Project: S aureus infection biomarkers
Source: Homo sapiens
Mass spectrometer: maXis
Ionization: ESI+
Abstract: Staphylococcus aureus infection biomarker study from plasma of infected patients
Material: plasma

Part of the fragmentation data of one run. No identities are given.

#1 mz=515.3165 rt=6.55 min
ion 86.097: 3
ion 104.108: 55
ion 105.112: 3
ion 125.001: 3
ion 146.983: 18
ion 184.075: 9
ion 198.969: 3
ion 216.981: 10
ion 240.101: 5
ion 296.946: 3
ion 313.276: 33
ion 314.279: 3
ion 334.964: 3
ion 415.222: 4
ion 437.200: 3
ion 449.199: 4
ion 459.251: 100
ion 460.256: 6
ion 467.209: 3
ion 478.265: 3
ion 478.331: 15
ion 479.333: 5

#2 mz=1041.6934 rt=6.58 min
ion 104.108: 19
ion 105.112: 1
ion 184.075: 45
ion 185.078: 2
ion 258.113: 2
ion 478.332: 6
ion 479.336: 1
ion 496.343: 100
ion 497.346: 25
ion 498.349: 4
ion 510.361: 1
ion 528.349: 5
ion 529.352: 1
ion 544.344: 1
ion 546.359: 95
ion 547.363: 28
ion 548.366: 5
ion 560.374: 1
ion 599.443: 1
ion 649.458: 1
ion 1041.693: 22

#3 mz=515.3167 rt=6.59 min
ion 86.098: 3
ion 104.108: 51
ion 146.983: 19
ion 184.075: 11
ion 198.970: 3
ion 216.981: 10
ion 240.101: 6
ion 296.943: 2
ion 313.275: 31
ion 322.964: 2
ion 334.962: 4
ion 415.227: 4
ion 419.260: 2
ion 437.201: 2
ion 449.197: 3
ion 459.250: 100
ion 460.252: 5
ion 467.211: 2
ion 475.216: 2
ion 478.265: 3
ion 478.332: 15
ion 479.335: 5

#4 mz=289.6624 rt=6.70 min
ion 98.985: 10
ion 104.109: 12
ion 125.002: 18
ion 136.933: 10
ion 181.028: 14
ion 184.074: 53
ion 188.924: 22
ion 196.935: 21
ion 206.934: 14
ion 214.942: 92
ion 216.979: 16
ion 228.981: 9
ion 229.989: 11
ion 232.950: 20
ion 237.994: 16
ion 240.099: 24
ion 240.956: 12
ion 252.961: 16
ion 256.006: 100
ion 257.008: 14
ion 270.967: 16
ion 274.016: 36

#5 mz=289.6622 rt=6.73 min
ion 104.108: 22
ion 125.001: 31
ion 164.983: 6
ion 181.028: 12
ion 184.075: 42
ion 188.925: 25
ion 196.931: 13
ion 206.929: 8
ion 208.935: 7
ion 214.942: 100
ion 216.980: 12
ion 226.942: 10
ion 231.931: 10
ion 232.955: 14
ion 237.993: 19
ion 240.101: 19
ion 240.958: 12
ion 252.956: 16
ion 256.005: 78
ion 257.005: 9
ion 270.971: 18
ion 274.014: 24

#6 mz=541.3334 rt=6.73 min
ion 86.097: 3
ion 104.108: 49
ion 105.111: 2
ion 125.001: 2
ion 146.983: 18
ion 184.074: 16
ion 216.981: 5
ion 240.101: 4
ion 334.960: 2
ion 339.224: 5
ion 339.292: 22
ion 340.294: 3
ion 441.241: 2
ion 445.204: 2
ion 475.216: 9
ion 476.220: 2
ion 485.268: 100
ion 486.270: 5
ion 501.234: 2
ion 504.287: 4
ion 504.349: 13
ion 505.353: 3

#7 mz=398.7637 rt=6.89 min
ion 86.098: 4
ion 125.001: 16
ion 132.077: 5
ion 163.016: 32
ion 181.028: 8
ion 184.072: 19
ion 216.978: 7
ion 259.107: 3
ion 295.199: 6
ion 313.210: 6
ion 319.196: 18
ion 320.197: 5
ion 321.217: 7
ion 331.216: 17
ion 337.205: 100
ion 338.208: 24
ion 339.221: 15
ion 354.229: 3
ion 355.217: 11
ion 356.224: 5
ion 357.228: 6
ion 358.236: 4

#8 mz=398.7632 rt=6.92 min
ion 86.099: 5
ion 97.031: 7
ion 125.001: 15
ion 132.076: 6
ion 145.050: 10
ion 163.015: 27
ion 181.026: 5
ion 184.072: 17
ion 216.982: 11
ion 239.231: 5
ion 313.204: 7
ion 319.194: 18
ion 320.201: 5
ion 331.215: 19
ion 332.220: 7
ion 337.206: 100
ion 338.213: 25
ion 339.221: 21
ion 340.225: 6
ion 349.237: 5
ion 355.222: 13
ion 356.221: 6

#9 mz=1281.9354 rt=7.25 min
ion 104.108: 5
ion 184.074: 100
ion 185.077: 5
ion 506.363: 2
ion 524.373: 49
ion 525.376: 12
ion 526.378: 2
ion 538.387: 2
ion 758.572: 34
ion 759.574: 14
ion 760.586: 14
ion 761.588: 4
ion 1281.935: 13

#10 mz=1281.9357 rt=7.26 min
ion 104.108: 5
ion 184.074: 100
ion 185.077: 5
ion 198.090: 1
ion 506.363: 2
ion 524.373: 48
ion 525.376: 12
ion 526.377: 2
ion 538.390: 1
ion 758.572: 34
ion 759.575: 15
ion 760.585: 14
ion 761.590: 5
ion 1281.936: 12

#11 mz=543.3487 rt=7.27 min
ion 86.096: 2
ion 104.107: 44
ion 105.112: 3
ion 146.983: 18
ion 164.994: 2
ion 176.992: 2
ion 184.075: 24
ion 198.971: 2
ion 216.980: 4
ion 240.100: 3
ion 258.115: 2
ion 296.940: 2
ion 341.250: 2
ion 341.306: 25
ion 443.256: 2
ion 477.233: 3
ion 485.267: 2
ion 487.281: 100
ion 488.287: 6
ion 506.363: 7
ion 507.363: 2
ion 543.350: 2

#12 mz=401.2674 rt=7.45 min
ion 86.099: 13
ion 125.000: 24
ion 146.997: 10
ion 148.962: 6
ion 163.018: 19
ion 167.018: 6
ion 184.072: 23
ion 216.980: 13
ion 261.135: 6
ion 311.307: 10
ion 313.180: 7
ion 319.197: 17
ion 320.188: 8
ion 331.181: 6
ion 331.218: 23
ion 337.147: 5
ion 337.206: 100
ion 338.212: 27
ion 339.218: 40
ion 340.223: 12
ion 355.213: 16
ion 357.232: 8

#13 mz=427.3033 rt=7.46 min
ion 95.075: 4
ion 95.091: 7
ion 109.101: 10
ion 131.087: 4
ion 136.129: 5
ion 156.995: 4
ion 163.017: 14
ion 165.089: 27
ion 176.981: 4
ion 181.023: 4
ion 184.074: 12
ion 189.001: 9
ion 205.119: 5
ion 216.983: 5
ion 311.281: 7
ion 313.210: 4
ion 337.173: 4
ion 337.207: 9
ion 344.190: 7
ion 345.216: 5
ion 361.218: 7
ion 427.306: 100

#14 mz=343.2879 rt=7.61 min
ion 93.074: 7
ion 125.000: 12
ion 143.009: 9
ion 184.076: 100
ion 264.271: 83
ion 265.274: 7
ion 283.264: 6
ion 341.269: 6

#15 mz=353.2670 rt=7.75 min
ion 85.101: 2
ion 96.081: 3
ion 124.998: 9
ion 143.010: 2
ion 149.012: 2
ion 168.032: 2
ion 184.030: 2
ion 184.073: 100
ion 185.077: 4
ion 186.082: 2
ion 223.050: 8
ion 256.263: 3
ion 264.211: 2
ion 264.269: 48
ion 265.271: 10
ion 313.204: 2
ion 331.211: 10
ion 332.225: 3
ion 333.218: 2
ion 353.266: 12

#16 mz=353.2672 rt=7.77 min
ion 86.097: 7
ion 96.090: 3
ion 98.985: 5
ion 121.069: 4
ion 125.001: 14
ion 131.000: 8
ion 149.009: 4
ion 167.022: 3
ion 184.073: 100
ion 185.079: 4
ion 223.047: 3
ion 264.271: 47
ion 265.268: 9
ion 266.286: 4
ion 313.198: 3
ion 314.203: 5
ion 331.218: 8
ion 332.221: 9
ion 333.224: 5
ion 350.195: 3
ion 353.266: 32

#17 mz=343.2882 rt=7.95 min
ion 86.099: 5
ion 91.056: 3
ion 95.085: 4
ion 98.985: 5
ion 109.094: 3
ion 114.090: 4
ion 121.100: 3
ion 123.117: 2
ion 125.001: 21
ion 135.115: 2
ion 137.134: 3
ion 149.134: 8
ion 163.145: 2
ion 177.166: 6
ion 184.074: 100
ion 185.074: 6
ion 195.177: 3
ion 247.242: 4
ion 264.268: 59
ion 265.266: 6
ion 282.279: 12
ion 283.264: 4

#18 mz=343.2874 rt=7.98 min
ion 86.098: 8
ion 87.098: 3
ion 93.070: 3
ion 97.106: 5
ion 98.987: 5
ion 104.109: 4
ion 107.083: 5
ion 111.076: 3
ion 121.101: 5
ion 124.979: 3
ion 125.001: 24
ion 149.134: 4
ion 156.138: 4
ion 184.074: 100
ion 185.082: 3
ion 236.238: 5
ion 247.243: 7
ion 264.271: 62
ion 265.274: 12
ion 282.248: 3
ion 282.279: 4
ion 283.269: 8

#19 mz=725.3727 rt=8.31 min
ion 86.098: 6
ion 133.085: 3
ion 146.982: 37
ion 163.082: 2
ion 184.074: 43
ion 337.275: 4
ion 500.480: 3
ion 518.495: 5
ion 523.478: 3
ion 540.379: 3
ion 540.477: 100
ion 541.480: 45
ion 542.397: 3
ion 542.490: 42
ion 543.499: 10
ion 544.500: 4
ion 664.470: 73
ion 665.473: 29
ion 666.485: 28
ion 667.485: 9
ion 668.487: 3
ion 723.543: 28

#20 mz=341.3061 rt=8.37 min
ion 86.100: 5
ion 98.982: 6
ion 116.987: 7
ion 121.101: 6
ion 124.999: 25
ion 184.074: 100
ion 185.012: 8
ion 185.075: 8
ion 255.195: 5
ion 256.222: 6
ion 262.253: 48
ion 264.268: 22
ion 265.276: 5
ion 283.265: 6
ion 284.300: 5
ion 298.198: 5

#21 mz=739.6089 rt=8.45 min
ion 184.074: 32
ion 185.078: 2
ion 341.307: 1
ion 381.299: 100
ion 382.303: 20
ion 383.304: 3
ion 599.503: 3
ion 600.506: 1
ion 601.529: 1

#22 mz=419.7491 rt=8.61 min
ion 86.098: 13
ion 104.107: 10
ion 125.000: 22
ion 140.987: 10
ion 155.002: 13
ion 156.992: 9
ion 157.016: 18
ion 163.016: 58
ion 167.000: 12
ion 170.997: 11
ion 173.024: 10
ion 174.991: 20
ion 181.028: 22
ion 184.075: 100
ion 189.005: 13
ion 191.005: 10
ion 203.036: 12
ion 211.032: 10
ion 213.023: 13
ion 223.027: 15
ion 229.033: 12
ion 358.166: 11

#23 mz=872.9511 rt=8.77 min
ion 89.059: 13
ion 115.075: 5
ion 119.054: 16
ion 133.085: 43
ion 145.064: 6
ion 147.048: 18
ion 148.053: 5
ion 149.052: 7
ion 159.103: 14
ion 163.081: 19
ion 167.056: 12
ion 175.096: 5
ion 177.113: 17
ion 184.075: 100
ion 185.076: 9
ion 189.095: 8
ion 207.109: 15
ion 221.140: 9
ion 223.070: 6
ion 251.133: 10
ion 283.270: 13
ion 429.093: 6

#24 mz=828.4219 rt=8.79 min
ion 115.076: 4
ion 119.053: 10
ion 133.087: 18
ion 145.070: 6
ion 146.982: 40
ion 147.049: 15
ion 159.105: 4
ion 163.079: 11
ion 177.114: 12
ion 184.075: 100
ion 189.093: 5
ion 207.106: 15
ion 251.129: 8
ion 625.522: 10
ion 645.491: 9
ion 646.495: 6
ion 647.503: 56
ion 648.504: 19
ion 649.518: 6
ion 769.476: 5
ion 771.498: 34
ion 772.502: 13

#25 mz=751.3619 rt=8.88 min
ion 119.055: 4
ion 121.102: 3
ion 133.086: 6
ion 133.103: 3
ion 146.986: 5
ion 147.048: 3
ion 163.078: 4
ion 167.058: 3
ion 177.116: 3
ion 184.074: 100
ion 185.076: 12
ion 203.179: 6
ion 294.318: 5
ion 307.299: 5
ion 330.279: 4
ion 361.275: 35
ion 362.275: 8
ion 387.296: 3
ion 392.295: 9
ion 611.537: 4
ion 695.469: 3
ion 751.358: 19

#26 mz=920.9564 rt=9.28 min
ion 89.062: 6
ion 115.076: 3
ion 119.053: 4
ion 133.087: 15
ion 144.079: 3
ion 147.048: 9
ion 159.103: 4
ion 163.079: 7
ion 167.055: 3
ion 177.113: 9
ion 184.078: 3
ion 188.104: 2
ion 189.099: 4
ion 191.075: 2
ion 207.106: 9
ion 221.137: 2
ion 231.141: 2
ion 233.126: 3
ion 239.094: 2
ion 251.134: 5
ion 299.060: 2
ion 920.950: 100

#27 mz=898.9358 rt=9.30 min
ion 89.061: 5
ion 115.077: 2
ion 117.089: 1
ion 119.053: 8
ion 133.086: 10
ion 144.079: 3
ion 147.047: 6
ion 159.101: 3
ion 163.078: 5
ion 166.092: 2
ion 177.114: 6
ion 184.075: 5
ion 189.094: 3
ion 207.104: 6
ion 208.108: 1
ion 221.137: 2
ion 234.121: 1
ion 251.131: 5
ion 252.130: 1
ion 277.148: 2
ion 355.070: 1
ion 898.937: 100

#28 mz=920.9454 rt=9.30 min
ion 89.060: 18
ion 115.078: 8
ion 119.056: 22
ion 133.087: 51
ion 145.068: 12
ion 147.049: 23
ion 149.045: 8
ion 159.107: 19
ion 177.111: 41
ion 184.075: 15
ion 187.114: 9
ion 189.097: 17
ion 191.075: 12
ion 207.106: 39
ion 221.138: 16
ion 251.131: 27
ion 299.060: 9
ion 300.062: 14
ion 325.001: 13
ion 339.180: 11
ion 790.004: 8
ion 920.951: 100

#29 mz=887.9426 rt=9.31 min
ion 89.060: 19
ion 117.094: 13
ion 119.053: 46
ion 133.087: 100
ion 145.070: 26
ion 147.047: 49
ion 159.102: 22
ion 163.080: 67
ion 167.056: 16
ion 177.112: 44
ion 184.071: 44
ion 189.095: 30
ion 203.177: 13
ion 207.105: 71
ion 251.131: 41
ion 299.066: 30
ion 341.308: 33
ion 627.535: 56
ion 628.537: 19
ion 629.554: 16
ion 884.610: 31
ion 885.622: 26

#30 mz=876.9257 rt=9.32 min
ion 89.062: 3
ion 115.076: 3
ion 119.052: 6
ion 133.086: 18
ion 144.077: 3
ion 145.068: 3
ion 147.047: 5
ion 159.104: 3
ion 163.079: 11
ion 167.056: 2
ion 177.115: 6
ion 184.074: 21
ion 188.104: 2
ion 189.093: 3
ion 207.106: 10
ion 233.127: 2
ion 251.135: 6
ion 299.061: 3
ion 305.986: 2
ion 758.584: 3
ion 759.576: 2
ion 876.923: 100

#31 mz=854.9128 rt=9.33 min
ion 89.061: 2
ion 115.075: 2
ion 119.052: 3
ion 133.086: 10
ion 144.078: 1
ion 145.068: 2
ion 147.047: 6
ion 159.102: 1
ion 163.079: 4
ion 177.114: 5
ion 184.074: 21
ion 187.113: 1
ion 189.095: 2
ion 191.072: 1
ion 207.106: 7
ion 221.137: 3
ion 225.043: 2
ion 233.121: 1
ion 239.097: 1
ion 251.133: 2
ion 355.074: 1
ion 854.910: 100

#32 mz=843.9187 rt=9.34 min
ion 89.060: 16
ion 119.053: 24
ion 131.072: 5
ion 133.086: 40
ion 145.068: 16
ion 147.047: 29
ion 148.049: 6
ion 159.100: 10
ion 163.078: 24
ion 167.053: 8
ion 175.098: 5
ion 177.113: 32
ion 184.074: 100
ion 189.089: 9
ion 207.106: 31
ion 208.108: 5
ion 221.140: 11
ion 231.142: 6
ion 239.096: 7
ion 251.129: 14
ion 264.272: 5
ion 299.062: 9

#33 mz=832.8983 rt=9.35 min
ion 119.054: 2
ion 125.000: 1
ion 133.086: 6
ion 146.984: 5
ion 147.049: 2
ion 163.080: 2
ion 166.093: 1
ion 177.112: 2
ion 184.076: 100
ion 185.080: 4
ion 189.099: 1
ion 207.108: 3
ion 251.131: 2
ion 647.510: 4
ion 648.525: 2
ion 649.528: 3
ion 650.527: 1
ion 771.502: 3
ion 772.508: 1
ion 773.516: 2
ion 830.571: 2
ion 832.903: 52

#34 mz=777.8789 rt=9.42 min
ion 86.097: 1
ion 125.002: 2
ion 133.086: 1
ion 146.983: 16
ion 147.050: 1
ion 163.080: 1
ion 184.074: 100
ion 185.078: 3
ion 385.278: 1
ion 387.292: 2
ion 465.242: 1
ion 575.501: 6
ion 576.509: 2
ion 597.488: 14
ion 598.493: 4
ion 721.479: 9
ion 722.486: 3

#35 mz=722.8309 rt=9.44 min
ion 86.098: 2
ion 98.980: 1
ion 119.053: 2
ion 133.087: 3
ion 147.049: 3
ion 149.048: 2
ion 163.079: 4
ion 167.060: 2
ion 169.055: 1
ion 184.075: 100
ion 185.077: 12
ion 186.066: 1
ion 197.055: 1
ion 207.104: 2
ion 239.099: 2
ion 251.135: 1
ion 264.267: 2
ion 274.103: 3
ion 299.061: 2
ion 361.276: 2
ion 720.590: 3
ion 722.833: 35

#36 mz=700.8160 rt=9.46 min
ion 86.097: 1
ion 98.983: 1
ion 125.000: 1
ion 184.073: 100
ion 185.076: 4
ion 186.083: 1
ion 207.099: 2
ion 339.287: 2
ion 700.814: 6

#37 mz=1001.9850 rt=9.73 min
ion 89.060: 2
ion 115.076: 4
ion 119.051: 1
ion 133.085: 14
ion 145.068: 3
ion 147.048: 6
ion 159.103: 3
ion 163.077: 4
ion 177.110: 4
ion 188.106: 3
ion 189.096: 2
ion 191.075: 2
ion 207.104: 5
ion 221.139: 3
ion 232.131: 2
ion 233.121: 2
ion 239.096: 2
ion 251.132: 3
ion 299.066: 2
ion 999.501: 2
ion 999.997: 2
ion 1001.986: 100

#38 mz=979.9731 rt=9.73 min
ion 89.063: 1
ion 115.076: 2
ion 119.053: 3
ion 133.087: 7
ion 144.080: 2
ion 145.069: 1
ion 147.048: 4
ion 159.106: 2
ion 163.079: 6
ion 164.084: 1
ion 175.098: 3
ion 177.112: 5
ion 188.104: 1
ion 189.094: 3
ion 207.106: 5
ion 208.104: 1
ion 221.132: 1
ion 233.119: 3
ion 251.130: 4
ion 977.492: 3
ion 977.970: 2
ion 979.969: 100

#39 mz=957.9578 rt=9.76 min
ion 89.061: 1
ion 115.075: 1
ion 119.053: 2
ion 133.086: 7
ion 144.077: 1
ion 145.066: 1
ion 147.048: 2
ion 159.102: 1
ion 163.079: 3
ion 166.091: 1
ion 177.113: 3
ion 187.119: 1
ion 188.106: 1
ion 189.094: 2
ion 207.106: 4
ion 208.108: 1
ion 221.141: 1
ion 233.126: 1
ion 251.132: 3
ion 954.966: 1
ion 955.467: 1
ion 957.959: 100

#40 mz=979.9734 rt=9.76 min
ion 119.054: 8
ion 133.086: 23
ion 144.077: 5
ion 145.070: 8
ion 147.049: 8
ion 159.102: 5
ion 163.078: 11
ion 177.115: 9
ion 189.096: 9
ion 190.097: 3
ion 207.106: 11
ion 221.137: 4
ion 232.129: 3
ion 233.118: 3
ion 239.099: 3
ion 251.129: 7
ion 283.176: 3
ion 295.155: 3
ion 299.064: 3
ion 355.075: 3
ion 356.072: 3
ion 979.979: 100

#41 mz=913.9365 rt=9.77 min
ion 89.063: 1
ion 115.076: 1
ion 119.054: 2
ion 133.086: 7
ion 144.079: 1
ion 145.072: 1
ion 147.047: 2
ion 159.101: 1
ion 163.079: 3
ion 167.053: 1
ion 177.115: 3
ion 188.106: 1
ion 189.094: 2
ion 207.104: 3
ion 221.139: 1
ion 225.046: 1
ion 233.124: 1
ion 239.097: 1
ion 251.132: 2
ion 299.064: 1
ion 911.953: 1
ion 913.930: 100

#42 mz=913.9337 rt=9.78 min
ion 89.061: 1
ion 115.077: 1
ion 119.054: 1
ion 133.086: 4
ion 144.078: 1
ion 145.068: 1
ion 147.048: 2
ion 159.104: 1
ion 163.078: 2
ion 166.090: 1
ion 177.115: 2
ion 188.108: 1
ion 189.093: 1
ion 207.106: 3
ion 221.141: 1
ion 233.121: 1
ion 239.093: 1
ion 251.131: 1
ion 911.954: 1
ion 913.933: 100

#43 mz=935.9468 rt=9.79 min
ion 119.053: 2
ion 133.087: 7
ion 144.079: 2
ion 145.072: 1
ion 147.049: 4
ion 159.102: 2
ion 163.081: 2
ion 166.091: 3
ion 167.057: 1
ion 177.113: 4
ion 188.106: 1
ion 189.094: 4
ion 207.107: 5
ion 221.143: 1
ion 225.046: 1
ion 233.120: 1
ion 239.096: 2
ion 251.132: 3
ion 295.156: 1
ion 299.063: 1
ion 933.463: 1
ion 935.946: 100

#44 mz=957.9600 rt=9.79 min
ion 89.059: 7
ion 119.054: 13
ion 133.086: 35
ion 145.072: 6
ion 147.047: 19
ion 159.100: 12
ion 163.078: 14
ion 177.113: 16
ion 184.070: 6
ion 189.097: 15
ion 191.074: 12
ion 203.107: 7
ion 207.110: 19
ion 221.135: 9
ion 225.045: 6
ion 231.141: 6
ion 239.096: 6
ion 251.124: 6
ion 299.058: 7
ion 309.196: 7
ion 955.448: 6
ion 957.960: 100

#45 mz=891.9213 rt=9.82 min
ion 89.060: 3
ion 119.052: 4
ion 133.086: 8
ion 144.075: 1
ion 145.067: 2
ion 147.047: 5
ion 159.102: 1
ion 163.081: 4
ion 166.094: 2
ion 167.058: 2
ion 177.114: 5
ion 188.102: 1
ion 189.093: 2
ion 207.105: 5
ion 221.133: 2
ion 225.041: 1
ion 239.094: 2
ion 251.131: 2
ion 309.194: 1
ion 889.930: 1
ion 891.920: 100

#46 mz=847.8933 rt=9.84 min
ion 89.059: 1
ion 103.024: 1
ion 119.053: 2
ion 133.086: 5
ion 144.077: 1
ion 145.067: 1
ion 147.048: 3
ion 159.098: 1
ion 163.078: 2
ion 166.093: 1
ion 167.054: 1
ion 177.111: 3
ion 184.074: 3
ion 189.093: 1
ion 207.104: 3
ion 221.140: 1
ion 239.096: 2
ion 251.132: 1
ion 299.064: 1
ion 780.558: 1
ion 847.893: 100

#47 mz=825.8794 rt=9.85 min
ion 89.060: 1
ion 119.053: 2
ion 133.087: 4
ion 145.067: 1
ion 147.048: 1
ion 149.047: 1
ion 159.105: 1
ion 163.080: 2
ion 167.057: 1
ion 177.112: 2
ion 184.074: 9
ion 185.074: 1
ion 189.094: 1
ion 191.076: 1
ion 207.106: 2
ion 221.138: 1
ion 225.046: 1
ion 239.094: 1
ion 251.130: 1
ion 645.492: 1
ion 769.477: 1
ion 825.879: 100

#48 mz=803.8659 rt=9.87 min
ion 125.000: 2
ion 133.088: 1
ion 146.983: 1
ion 184.074: 100
ion 185.077: 4
ion 621.483: 1
ion 803.866: 37

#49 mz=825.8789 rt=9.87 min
ion 89.061: 4
ion 119.052: 7
ion 133.088: 6
ion 146.982: 4
ion 147.048: 5
ion 149.044: 3
ion 159.102: 4
ion 163.079: 6
ion 167.055: 2
ion 177.115: 6
ion 184.074: 64
ion 185.079: 6
ion 189.096: 2
ion 207.104: 3
ion 239.099: 2
ion 251.133: 3
ion 299.066: 3
ion 623.495: 3
ion 645.491: 6
ion 769.473: 5
ion 770.500: 2
ion 825.879: 100

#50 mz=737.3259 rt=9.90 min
ion 119.051: 1
ion 125.000: 1
ion 133.086: 2
ion 147.047: 2
ion 163.078: 1
ion 184.074: 100
ion 185.077: 8
ion 186.079: 2
ion 207.102: 1
ion 734.566: 3
ion 735.572: 2
ion 737.325: 32

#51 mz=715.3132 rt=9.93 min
ion 95.085: 2
ion 109.102: 2
ion 133.087: 3
ion 137.134: 4
ion 147.047: 2
ion 167.055: 2
ion 177.115: 2
ion 184.074: 52
ion 185.078: 7
ion 239.236: 6
ion 240.242: 2
ion 250.256: 2
ion 263.237: 10
ion 264.271: 8
ion 282.276: 3
ion 306.282: 7
ion 313.274: 4
ion 337.278: 8
ion 575.505: 100
ion 576.507: 42
ion 577.515: 13
ion 715.310: 29

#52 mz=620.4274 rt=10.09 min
ion 168.005: 3
ion 289.944: 6
ion 290.924: 4
ion 291.941: 4
ion 329.956: 4
ion 331.952: 12
ion 351.960: 7
ion 391.979: 4
ion 393.972: 17
ion 395.960: 4
ion 411.989: 3
ion 413.978: 17
ion 415.974: 14
ion 455.988: 18
ion 457.978: 6
ion 475.994: 26
ion 477.989: 47
ion 540.007: 100
ion 541.010: 9
ion 558.018: 29
ion 559.017: 4
ion 620.428: 6

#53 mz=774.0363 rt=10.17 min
ion 95.086: 1
ion 109.098: 2
ion 119.053: 1
ion 124.998: 2
ion 133.088: 2
ion 146.984: 2
ion 171.112: 1
ion 177.107: 2
ion 184.074: 100
ion 185.079: 10
ion 186.084: 1
ion 277.147: 1
ion 283.261: 3
ion 310.269: 1
ion 385.275: 12
ion 479.248: 1
ion 771.599: 1

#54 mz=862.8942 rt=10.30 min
ion 87.048: 5
ion 115.076: 8
ion 119.055: 5
ion 133.085: 15
ion 145.071: 12
ion 146.977: 5
ion 147.026: 5
ion 147.048: 25
ion 159.099: 7
ion 160.109: 5
ion 163.077: 11
ion 167.059: 4
ion 184.080: 6
ion 187.114: 6
ion 189.095: 10
ion 207.108: 27
ion 225.043: 5
ion 233.124: 5
ion 251.136: 13
ion 299.061: 7
ion 429.111: 5
ion 862.887: 100

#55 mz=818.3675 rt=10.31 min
ion 87.046: 2
ion 89.063: 3
ion 115.076: 2
ion 119.052: 8
ion 133.084: 14
ion 147.049: 11
ion 159.099: 4
ion 163.079: 10
ion 165.063: 2
ion 167.051: 3
ion 177.111: 5
ion 184.073: 28
ion 185.086: 3
ion 189.100: 4
ion 190.096: 2
ion 205.131: 2
ion 207.106: 11
ion 239.093: 4
ion 241.097: 3
ion 251.136: 3
ion 299.063: 2
ion 818.358: 100

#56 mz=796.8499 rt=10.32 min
ion 89.060: 1
ion 119.052: 1
ion 125.003: 1
ion 133.086: 2
ion 145.073: 1
ion 146.981: 1
ion 147.048: 3
ion 163.080: 3
ion 167.057: 3
ion 184.074: 100
ion 185.078: 10
ion 186.081: 3
ion 189.094: 1
ion 207.105: 2
ion 208.107: 1
ion 225.042: 1
ion 239.096: 2
ion 251.138: 1
ion 721.483: 1
ion 750.521: 1
ion 794.597: 2
ion 796.850: 37

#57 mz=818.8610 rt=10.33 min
ion 119.050: 10
ion 123.108: 4
ion 133.083: 12
ion 145.070: 5
ion 146.980: 10
ion 147.047: 12
ion 148.046: 5
ion 167.052: 6
ion 184.074: 100
ion 185.078: 11
ion 207.106: 13
ion 208.107: 5
ion 239.095: 10
ion 251.130: 7
ion 355.084: 5
ion 635.535: 5
ion 816.564: 8
ion 816.865: 4
ion 818.858: 90

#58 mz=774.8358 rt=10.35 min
ion 89.063: 3
ion 119.055: 7
ion 133.084: 8
ion 133.103: 6
ion 147.047: 4
ion 163.079: 3
ion 177.111: 5
ion 184.074: 100
ion 185.080: 13
ion 207.106: 3
ion 239.093: 6
ion 251.128: 3
ion 283.263: 4
ion 354.284: 4
ion 385.269: 14
ion 386.281: 3
ion 387.297: 5
ion 466.338: 3
ion 631.588: 3
ion 719.472: 4
ion 772.601: 4
ion 774.836: 48

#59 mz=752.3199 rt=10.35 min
ion 89.062: 7
ion 90.066: 3
ion 104.102: 3
ion 119.053: 8
ion 125.002: 4
ion 133.087: 3
ion 147.050: 7
ion 165.166: 3
ion 167.051: 3
ion 184.074: 100
ion 207.107: 10
ion 228.113: 3
ion 239.093: 3
ion 251.135: 4
ion 293.185: 4
ion 307.260: 5
ion 361.274: 6
ion 390.284: 3
ion 613.568: 3
ion 694.505: 3
ion 752.319: 38

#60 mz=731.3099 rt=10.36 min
ion 124.996: 2
ion 148.054: 2
ion 163.080: 2
ion 184.074: 100
ion 185.077: 2
ion 189.093: 2
ion 207.107: 2
ion 239.098: 2
ion 247.109: 2
ion 307.265: 3
ion 316.187: 2
ion 337.271: 3
ion 338.280: 2
ion 728.578: 2
ion 729.650: 2
ion 731.311: 16
